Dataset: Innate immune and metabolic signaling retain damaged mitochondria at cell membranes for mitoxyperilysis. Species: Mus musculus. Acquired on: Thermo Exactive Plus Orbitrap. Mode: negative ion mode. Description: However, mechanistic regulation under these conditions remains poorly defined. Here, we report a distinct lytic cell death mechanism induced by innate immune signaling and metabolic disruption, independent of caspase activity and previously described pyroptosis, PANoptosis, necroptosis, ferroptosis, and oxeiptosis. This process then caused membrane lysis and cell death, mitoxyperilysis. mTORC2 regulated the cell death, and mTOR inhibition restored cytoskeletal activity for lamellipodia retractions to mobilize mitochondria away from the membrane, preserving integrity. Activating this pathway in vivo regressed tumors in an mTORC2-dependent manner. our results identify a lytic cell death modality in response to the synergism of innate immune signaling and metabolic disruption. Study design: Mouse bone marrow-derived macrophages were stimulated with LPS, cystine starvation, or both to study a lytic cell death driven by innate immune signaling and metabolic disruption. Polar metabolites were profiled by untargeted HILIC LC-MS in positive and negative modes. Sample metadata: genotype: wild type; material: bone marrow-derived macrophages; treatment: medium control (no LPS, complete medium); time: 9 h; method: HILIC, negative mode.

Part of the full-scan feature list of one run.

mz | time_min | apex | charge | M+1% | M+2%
246.146 | 19.41 | 2.7e5 | - | - | -
570.186 | 19.41 | 2.6e5 | - | - | -
295.005 | 19.41 | 1.9e5 | - | - | -
567.985 | 19.41 | 1.1e5 | - | - | -
213.002 | 19.41 | 1.1e5 | - | - | -
146.025 | 19.41 | 8.2e4 | - | - | -
467.941 | 19.41 | 6.0e4 | - | - | -
549.943 | 19.41 | 5.1e4 | - | - | -
141.063 | 19.45 | 1.5e5 | - | - | -
330.938 | 19.45 | 1.1e5 | - | - | -
650.722 | 19.45 | 9.5e4 | - | - | -
141.042 | 19.45 | 8.1e4 | - | - | -
573.013 | 19.45 | 6.7e4 | - | - | -
304.018 | 19.49 | 1.2e6 | - | - | -
243.997 | 19.49 | 3.5e5 | - | - | -
242.965 | 19.49 | 1.7e5 | - | - | -
250.046 | 19.49 | 1.0e5 | - | - | -
135.020 | 19.49 | 9.8e4 | - | - | -
288.971 | 19.49 | 7.0e4 | - | - | -
345.010 | 19.49 | 6.3e4 | - | - | -
141.054 | 19.49 | 6.0e4 | - | - | -
366.965 | 19.49 | 5.1e4 | - | - | -
319.566 | 19.53 | 1.2e6 | - | - | -
141.061 | 19.53 | 1.6e5 | - | - | -
318.034 | 19.53 | 1.6e5 | - | - | -
327.003 | 19.53 | 1.2e5 | - | - | -
491.009 | 19.53 | 1.0e5 | - | - | -
172.958 | 19.53 | 8.7e4 | - | - | -
434.009 | 19.53 | 6.2e4 | - | - | -
737.021 | 19.53 | 6.0e4 | - | - | -
341.974 | 19.53 | 5.6e4 | - | - | -
199.098 | 19.53 | 5.4e4 | - | - | -
144.959 | 19.53 | 5.4e4 | - | - | -
280.104 | 19.57 | 7.7e4 | - | - | -
284.962 | 19.57 | 6.1e4 | - | - | -
417.037 | 19.57 | 6.0e4 | - | - | -
386.021 | 19.57 | 5.3e4 | - | - | -
266.088 | 19.61 | 3.5e5 | 1 | 23 | -
334.126 | 19.61 | 3.1e5 | - | - | -
181.009 | 19.61 | 1.4e5 | - | - | -
348.091 | 19.61 | 1.4e5 | - | - | -
259.141 | 19.61 | 1.3e5 | - | - | -
342.140 | 19.61 | 1.2e5 | - | - | -
285.132 | 19.61 | 8.1e4 | - | - | -
278.951 | 19.61 | 7.6e4 | - | - | -
408.945 | 19.61 | 7.4e4 | - | - | -
115.004 | 19.61 | 4.3e4 | - | - | -
759.097 | 19.65 | 1.4e6 | 1 | 24 | -
326.043 | 19.65 | 9.7e5 | - | - | -
345.017 | 19.65 | 8.4e5 | - | - | -
317.058 | 19.65 | 8.1e5 | - | - | -
333.530 | 19.65 | 6.7e5 | - | - | -
841.101 | 19.65 | 5.7e5 | - | - | -
328.048 | 19.65 | 5.5e5 | - | - | -
304.061 | 19.65 | 5.3e5 | - | - | -
689.049 | 19.65 | 5.1e5 | 1 | 29 | 61
272.089 | 19.65 | 5.0e5 | - | - | -
667.065 | 19.65 | 4.4e5 | 1 | 24 | 57
328.058 | 19.65 | 4.3e5 | - | - | -
355.010 | 19.65 | 3.7e5 | - | - | -
344.521 | 19.65 | 3.2e5 | - | - | -
334.528 | 19.65 | 3.1e5 | - | - | -
368.554 | 19.65 | 3.0e5 | - | - | -
128.035 | 19.65 | 2.9e5 | - | - | -
260.136 | 19.65 | 2.8e5 | - | - | -
335.024 | 19.65 | 2.5e5 | - | - | -
350.040 | 19.65 | 2.2e5 | - | - | -
426.162 | 19.65 | 1.9e5 | - | - | -
356.008 | 19.65 | 1.9e5 | - | - | -
345.519 | 19.65 | 1.6e5 | - | - | -
361.996 | 19.65 | 1.6e5 | - | - | -
711.031 | 19.65 | 1.6e5 | - | - | -
771.053 | 19.65 | 1.3e5 | - | - | -
661.088 | 19.65 | 1.3e5 | - | - | -
788.551 | 19.65 | 5.9e4 | - | - | -
192.023 | 19.65 | 5.8e4 | - | - | -
103.957 | 19.65 | 5.4e4 | - | - | -
261.979 | 19.65 | 4.9e4 | - | - | -
398.021 | 19.69 | 1.7e5 | - | - | -
531.228 | 19.69 | 1.6e5 | - | - | -
396.982 | 19.69 | 1.4e5 | - | - | -
259.970 | 19.69 | 9.5e4 | - | - | -
201.020 | 19.69 | 7.9e4 | - | - | -
355.512 | 19.69 | 7.6e4 | - | - | -
199.134 | 19.69 | 7.2e4 | - | - | -
248.987 | 19.69 | 7.0e4 | - | - | -
416.129 | 19.69 | 6.1e4 | - | - | -
144.025 | 19.69 | 5.9e4 | - | - | -
485.667 | 19.73 | 5.0e5 | - | - | -
274.152 | 19.73 | 5.0e5 | - | - | -
314.978 | 19.73 | 1.7e5 | - | - | -
356.155 | 19.73 | 1.6e5 | - | - | -
140.973 | 19.73 | 1.5e5 | - | - | -
91.632 | 19.73 | 1.1e5 | - | - | -
846.797 | 19.77 | 8.8e5 | 2 | 58 | -
848.266 | 19.77 | 1.6e5 | - | - | -
657.256 | 19.77 | 7.6e4 | - | - | -
211.001 | 19.77 | 7.0e4 | - | - | -
586.199 | 19.81 | 2.6e5 | - | - | -
807.262 | 19.81 | 2.5e5 | 2 | 65 | -
829.273 | 19.81 | 1.8e5 | - | - | -
141.000 | 19.81 | 1.8e5 | - | - | -
326.145 | 19.81 | 7.4e4 | - | - | -
141.064 | 19.81 | 5.2e4 | - | - | -
141.053 | 19.81 | 4.5e4 | - | - | -
232.130 | 19.85 | 7.7e5 | - | - | -
646.221 | 19.85 | 5.4e5 | 1 | 31 | 9
314.133 | 19.85 | 4.3e5 | - | - | -
447.063 | 19.85 | 3.8e5 | - | - | -
244.141 | 19.85 | 1.8e5 | - | - | -
668.204 | 19.85 | 1.7e5 | - | - | -
396.136 | 19.85 | 1.7e5 | - | - | -
628.211 | 19.85 | 1.5e5 | - | - | -
728.225 | 19.85 | 1.1e5 | - | - | -
608.181 | 19.85 | 1.1e5 | - | - | -
783.248 | 19.85 | 1.1e5 | - | - | -
412.146 | 19.85 | 1.1e5 | - | - | -
504.977 | 19.85 | 8.1e4 | - | - | -
524.964 | 19.85 | 7.6e4 | - | - | -
750.209 | 19.85 | 7.0e4 | - | - | -
330.938 | 19.85 | 6.1e4 | - | - | -
729.259 | 19.85 | 6.1e4 | - | - | -
301.051 | 19.85 | 5.9e4 | - | - | -
268.942 | 19.85 | 5.3e4 | - | - | -
138.020 | 19.85 | 4.6e4 | - | - | -
425.081 | 19.89 | 8.3e5 | 1 | 14 | -
481.000 | 19.89 | 2.6e5 | - | - | -
482.996 | 19.89 | 1.3e5 | - | - | -
502.982 | 19.89 | 9.5e4 | - | - | -
283.264 | 19.89 | 9.3e4 | - | - | -
302.147 | 19.93 | 3.6e5 | - | - | -
674.080 | 19.93 | 1.4e5 | - | - | -
250.046 | 19.93 | 1.1e5 | - | - | -
756.084 | 19.93 | 8.0e4 | - | - | -
267.090 | 19.93 | 7.0e4 | - | - | -
230.980 | 19.93 | 6.9e4 | - | - | -
144.025 | 19.93 | 6.1e4 | - | - | -
215.051 | 19.93 | 6.0e4 | - | - | -
179.056 | 19.93 | 5.8e4 | - | - | -
341.109 | 19.93 | 4.8e4 | - | - | -
318.068 | 19.93 | 4.5e4 | - | - | -
715.245 | 19.93 | 4.4e4 | 3 | 132 | -
180.028 | 19.93 | 4.4e4 | - | - | -
340.050 | 19.93 | 4.3e4 | - | - | -
61.018 | 19.98 | 9.9e5 | - | - | -
428.068 | 19.98 | 9.1e5 | 1 | 11 | -
510.071 | 19.98 | 4.8e5 | 1 | 17 | -
346.065 | 19.98 | 4.3e5 | 1 | 13 | -
324.083 | 19.98 | 3.6e5 | 1 | 11 | -
406.086 | 19.98 | 3.1e5 | 1 | 14 | -
592.074 | 19.98 | 2.8e5 | 1 | 24 | -
99.006 | 19.98 | 2.7e5 | - | - | -
179.038 | 19.98 | 2.4e5 | - | - | -
286.991 | 19.98 | 2.2e5 | - | - | -
221.031 | 19.98 | 1.4e5 | - | - | -
324.129 | 19.98 | 1.2e5 | - | - | -
503.161 | 19.98 | 1.2e5 | - | - | -
368.994 | 19.98 | 9.7e4 | - | - | -
319.095 | 19.98 | 8.4e4 | - | - | -
838.088 | 19.98 | 6.3e4 | - | - | -
354.031 | 19.98 | 6.2e4 | - | - | -
197.093 | 19.98 | 6.2e4 | - | - | -
119.035 | 19.98 | 6.1e4 | - | - | -
144.067 | 19.98 | 5.3e4 | - | - | -
244.084 | 19.98 | 4.3e4 | - | - | -
529.131 | 19.98 | 4.2e4 | - | - | -
143.991 | 20.02 | 3.3e5 | - | - | -
204.988 | 20.02 | 2.2e5 | - | - | -
122.985 | 20.02 | 1.8e5 | - | - | -
141.035 | 20.02 | 9.1e4 | - | - | -
414.211 | 20.02 | 8.5e4 | - | - | -
182.059 | 20.02 | 7.8e4 | - | - | -
258.047 | 20.02 | 7.0e4 | - | - | -
326.111 | 20.02 | 6.3e4 | - | - | -
120.017 | 20.02 | 5.3e4 | - | - | -
119.017 | 20.06 | 1.2e6 | - | - | -
480.183 | 20.06 | 9.0e5 | 1 | 22 | -
355.160 | 20.06 | 3.6e5 | - | - | -
265.075 | 20.06 | 3.1e5 | - | - | -
562.187 | 20.06 | 2.6e5 | - | - | -
651.213 | 20.06 | 2.4e5 | 2 | 81 | -
701.738 | 20.06 | 1.8e5 | - | - | -
584.169 | 20.06 | 8.3e4 | - | - | -
642.208 | 20.06 | 8.1e4 | - | - | -
495.936 | 20.06 | 6.6e4 | - | - | -
644.191 | 20.06 | 5.8e4 | - | - | -
233.979 | 20.06 | 5.8e4 | - | - | -
273.157 | 20.10 | 1.2e6 | 1 | 10 | -
134.047 | 20.10 | 4.7e5 | - | - | -
236.065 | 20.10 | 4.1e5 | 1 | 10 | -
398.131 | 20.10 | 1.3e5 | - | - | -
147.947 | 20.10 | 9.3e4 | - | - | -
360.971 | 20.10 | 5.0e4 | - | - | -
590.182 | 20.14 | 1.4e6 | 2 | 54 | -
519.169 | 20.14 | 8.2e5 | 2 | 40 | -
560.172 | 20.14 | 3.8e5 | 2 | 58 | -
161.046 | 20.14 | 3.6e5 | - | - | -
835.286 | 20.14 | 2.9e5 | 1 | 48 | -
113.024 | 20.14 | 2.8e5 | - | - | -
590.699 | 20.14 | 2.2e5 | 2 | 52 | -
357.189 | 20.14 | 2.2e5 | - | - | -
581.177 | 20.14 | 2.1e5 | 2 | 43 | -
640.706 | 20.14 | 2.0e5 | 2 | 49 | -
182.044 | 20.14 | 1.9e5 | - | - | -
631.186 | 20.14 | 1.4e5 | - | - | -
154.051 | 20.14 | 1.1e5 | - | - | -
659.685 | 20.14 | 9.7e4 | - | - | -
691.240 | 20.14 | 9.3e4 | - | - | -
100.040 | 20.14 | 9.0e4 | - | - | -
670.216 | 20.14 | 8.3e4 | - | - | -
184.062 | 20.14 | 7.7e4 | - | - | -
204.053 | 20.14 | 5.3e4 | - | - | -
156.912 | 20.14 | 4.1e4 | - | - | -
599.705 | 20.18 | 1.2e6 | 2 | 56 | -
629.717 | 20.18 | 8.3e5 | 2 | 49 | -
328.149 | 20.18 | 3.7e5 | - | - | -
617.694 | 20.18 | 2.5e5 | 2 | 49 | -
648.694 | 20.18 | 1.5e5 | - | - | -
288.131 | 20.18 | 1.2e5 | - | - | -
308.956 | 20.18 | 5.4e4 | - | - | -
649.196 | 20.18 | 5.3e4 | - | - | -
156.991 | 20.18 | 4.7e4 | - | - | -
202.120 | 20.22 | 1.0e5 | - | - | -
888.290 | 20.22 | 1.0e5 | 2 | 64 | -
89.024 | 20.26 | 9.3e5 | - | - | -
458.237 | 20.26 | 8.5e5 | 1 | 18 | -
650.722 | 20.26 | 5.0e5 | 2 | 46 | -
301.163 | 20.26 | 4.5e5 | - | - | -
230.126 | 20.26 | 2.8e5 | - | - | -
298.138 | 20.26 | 2.1e5 | - | - | -
104.035 | 20.26 | 2.0e5 | - | - | -
118.051 | 20.26 | 1.8e5 | - | - | -
342.140 | 20.26 | 1.8e5 | - | - | -
691.725 | 20.26 | 9.6e4 | - | - | -
782.264 | 20.30 | 4.9e5 | 1 | 30 | -
769.263 | 20.30 | 4.5e5 | 3 | 109 | -
270.003 | 20.30 | 4.4e5 | - | - | -
145.062 | 20.30 | 2.8e5 | - | - | -
803.279 | 20.30 | 1.9e5 | 2 | 75 | -
469.167 | 20.30 | 1.8e5 | - | - | -
701.247 | 20.30 | 1.5e5 | 2 | 58 | -
271.998 | 20.30 | 1.3e5 | - | - | -
559.723 | 20.30 | 1.1e5 | - | - | -
752.756 | 20.30 | 1.1e5 | 2 | 69 | -
135.030 | 20.30 | 6.6e4 | - | - | -
430.213 | 20.30 | 6.0e4 | - | - | -
641.714 | 20.30 | 4.7e4 | - | - | -
742.450 | 20.30 | 4.5e4 | - | - | -
296.123 | 20.34 | 2.3e5 | - | - | -
462.220 | 20.34 | 1.4e5 | - | - | -
306.960 | 20.34 | 1.3e5 | - | - | -
136.863 | 20.34 | 1.0e5 | - | - | -
125.899 | 20.34 | 1.0e5 | - | - | -
208.935 | 20.34 | 6.5e4 | - | - | -
844.284 | 20.34 | 4.3e4 | - | - | -
132.868 | 20.38 | 6.1e5 | - | - | -
260.125 | 20.38 | 5.2e5 | - | - | -
128.035 | 20.38 | 3.1e5 | - | - | -
203.104 | 20.38 | 2.9e5 | - | - | -
134.865 | 20.38 | 2.9e5 | - | - | -
479.685 | 20.38 | 2.0e5 | - | - | -
221.060 | 20.38 | 1.7e5 | - | - | -
260.161 | 20.38 | 1.4e5 | - | - | -
125.900 | 20.38 | 1.4e5 | - | - | -
134.866 | 20.38 | 1.3e5 | - | - | -
509.696 | 20.38 | 1.0e5 | - | - | -
202.950 | 20.38 | 9.3e4 | - | - | -
741.253 | 20.38 | 7.1e4 | - | - | -
741.003 | 20.38 | 6.8e4 | - | - | -
331.162 | 20.38 | 4.7e4 | - | - | -
232.975 | 20.43 | 1.0e6 | - | - | -
132.030 | 20.43 | 8.2e5 | - | - | -
836.957 | 20.43 | 5.5e5 | 3 | 122 | -
239.017 | 20.43 | 3.8e5 | - | - | -
123.902 | 20.43 | 3.7e5 | - | - | -
255.233 | 20.43 | 1.9e5 | - | - | -
280.035 | 20.43 | 1.7e5 | - | - | -
630.208 | 20.43 | 1.7e5 | 1 | 20 | -
791.523 | 20.43 | 1.4e5 | 2 | 92 | -
487.665 | 20.43 | 1.1e5 | - | - | -
680.734 | 20.43 | 7.8e4 | - | - | -
218.035 | 20.43 | 7.7e4 | - | - | -
217.989 | 20.43 | 7.6e4 | - | - | -
120.012 | 20.43 | 6.9e4 | - | - | -
127.897 | 20.43 | 4.6e4 | - | - | -
228.064 | 20.43 | 4.5e4 | - | - | -
530.172 | 20.47 | 1.1e6 | 1 | 21 | -
566.695 | 20.47 | 3.7e5 | 2 | 54 | -
791.774 | 20.47 | 1.8e5 | 2 | 51 | -
293.176 | 20.47 | 1.3e5 | - | - | -
802.787 | 20.47 | 1.2e5 | - | - | -
856.502 | 20.47 | 6.2e4 | 2 | 83 | -
889.312 | 20.47 | 5.2e4 | - | - | -
557.179 | 20.51 | 7.7e5 | 2 | 42 | -
742.220 | 20.51 | 4.2e5 | 1 | 29 | 27
607.702 | 20.51 | 3.7e5 | 2 | 54 | -
548.172 | 20.51 | 1.4e5 | 2 | 41 | -
766.266 | 20.51 | 1.4e5 | - | - | -
527.166 | 20.51 | 8.3e4 | - | - | -
545.268 | 20.51 | 5.8e4 | - | - | -
687.199 | 20.51 | 5.4e4 | - | - | -
531.691 | 20.55 | 4.6e5 | 2 | 45 | -
596.231 | 20.55 | 2.9e5 | - | - | -
287.147 | 20.55 | 1.9e5 | - | - | -
503.161 | 20.55 | 1.7e5 | 1 | 20 | -
244.141 | 20.55 | 1.4e5 | - | - | -
587.183 | 20.55 | 1.2e5 | 1 | 33 | -
545.171 | 20.55 | 9.8e4 | - | - | -
804.222 | 20.55 | 8.4e4 | - | - | -
88.040 | 20.55 | 7.8e4 | - | - | -
383.120 | 20.55 | 7.4e4 | - | - | -
323.078 | 20.55 | 7.3e4 | - | - | -
774.595 | 20.55 | 4.6e4 | 3 | 138 | -
241.012 | 20.55 | 4.1e4 | - | - | -
638.546 | 20.59 | 2.0e5 | 3 | 63 | -
534.076 | 20.59 | 1.2e5 | 2 | 37 | -
895.314 | 20.59 | 8.3e4 | - | - | -
299.006 | 20.59 | 6.7e4 | - | - | -
147.049 | 20.59 | 5.9e4 | - | - | -
174.992 | 20.59 | 4.9e4 | - | - | -
444.221 | 20.59 | 4.6e4 | - | - | -
115.004 | 20.63 | 4.6e5 | - | - | -
498.681 | 20.63 | 1.9e5 | 2 | 47 | -
168.991 | 20.63 | 6.0e4 | - | - | -
237.989 | 20.63 | 4.7e4 | - | - | -
706.242 | 20.67 | 2.4e5 | 1 | 26 | -
739.923 | 20.67 | 1.3e5 | 3 | 85 | -
686.568 | 20.67 | 8.3e4 | - | - | -
505.988 | 20.67 | 6.4e4 | - | - | -
775.782 | 20.67 | 6.3e4 | - | - | -
845.053 | 20.67 | 4.2e4 | - | - | -
232.130 | 20.71 | 6.7e5 | 1 | 7 | -
273.157 | 20.71 | 5.3e5 | 1 | 11 | -
552.714 | 20.71 | 4.5e5 | 2 | 41 | -
426.022 | 20.71 | 4.1e5 | 1 | 12 | -
129.019 | 20.71 | 2.6e5 | - | - | -
398.130 | 20.71 | 1.5e5 | - | - | -
706.575 | 20.71 | 1.5e5 | 3 | 65 | -
174.041 | 20.71 | 1.4e5 | - | - | -
815.633 | 20.71 | 1.0e5 | 3 | 125 | -
864.619 | 20.71 | 9.9e4 | 3 | 107 | -
482.254 | 20.71 | 9.8e4 | 2 | 69 | -
71.013 | 20.71 | 9.2e4 | - | - | -
700.237 | 20.71 | 8.4e4 | - | - | -
842.289 | 20.71 | 8.0e4 | 3 | 124 | -
245.086 | 20.71 | 6.4e4 | - | - | -
470.254 | 20.71 | 6.1e4 | 2 | 50 | -
775.531 | 20.71 | 5.5e4 | 2 | 99 | -
422.178 | 20.71 | 5.2e4 | - | - | -
700.906 | 20.71 | 4.9e4 | - | - | -
248.935 | 20.71 | 4.7e4 | - | - | -
898.300 | 20.71 | 4.6e4 | 3 | 130 | -
130.087 | 20.71 | 4.6e4 | - | - | -
382.550 | 20.71 | 4.3e4 | - | - | -
184.986 | 20.76 | 1.1e6 | 1 | 2 | -
111.009 | 20.76 | 9.5e5 | 1 | 4 | -
494.673 | 20.76 | 7.2e5 | 2 | 43 | -
621.203 | 20.76 | 6.6e5 | 2 | 52 | -
85.029 | 20.76 | 2.8e5 | - | - | -
171.007 | 20.76 | 2.7e5 | - | - | -
202.120 | 20.76 | 2.5e5 | - | - | -
323.098 | 20.76 | 2.0e5 | - | - | -
373.209 | 20.76 | 1.8e5 | - | - | -
229.012 | 20.76 | 1.6e5 | - | - | -
579.191 | 20.76 | 1.5e5 | 2 | 54 | -
166.975 | 20.76 | 1.3e5 | - | - | -
671.727 | 20.76 | 1.2e5 | 2 | 73 | -
835.287 | 20.76 | 1.2e5 | 1 | 39 | -
288.131 | 20.76 | 1.2e5 | - | - | -
641.199 | 20.76 | 1.1e5 | - | - | -
176.936 | 20.76 | 1.1e5 | - | - | -
230.022 | 20.76 | 8.6e4 | - | - | -
194.947 | 20.76 | 7.7e4 | - | - | -
560.203 | 20.76 | 7.1e4 | - | - | -
248.033 | 20.76 | 6.9e4 | - | - | -
195.051 | 20.76 | 6.8e4 | - | - | -
462.067 | 20.76 | 6.6e4 | - | - | -
772.769 | 20.76 | 5.3e4 | - | - | -
308.099 | 20.76 | 5.1e4 | - | - | -
611.189 | 20.76 | 5.0e4 | - | - | -
246.017 | 20.76 | 4.4e4 | - | - | -
680.734 | 20.80 | 1.3e6 | 2 | 53 | -
698.722 | 20.80 | 2.9e5 | 2 | 56 | -
600.196 | 20.80 | 2.7e5 | 2 | 57 | -
96.960 | 20.80 | 2.3e5 | - | - | -
710.744 | 20.80 | 2.0e5 | 2 | 61 | -
729.721 | 20.80 | 1.9e5 | 2 | 57 | -
173.009 | 20.80 | 1.8e5 | - | - | -
147.030 | 20.80 | 1.4e5 | - | - | -
671.209 | 20.80 | 1.3e5 | 2 | 45 | -
247.057 | 20.80 | 9.5e4 | - | - | -
598.283 | 20.80 | 8.8e4 | - | - | -
382.368 | 20.80 | 6.9e4 | - | - | -
229.046 | 20.80 | 6.7e4 | - | - | -
574.056 | 20.80 | 6.5e4 | - | - | -
198.983 | 20.80 | 6.0e4 | - | - | -
665.216 | 20.80 | 5.1e4 | - | - | -
290.088 | 20.80 | 5.0e4 | - | - | -
323.029 | 20.84 | 5.3e5 | 1 | 9 | -
567.721 | 20.84 | 7.9e4 | - | - | -
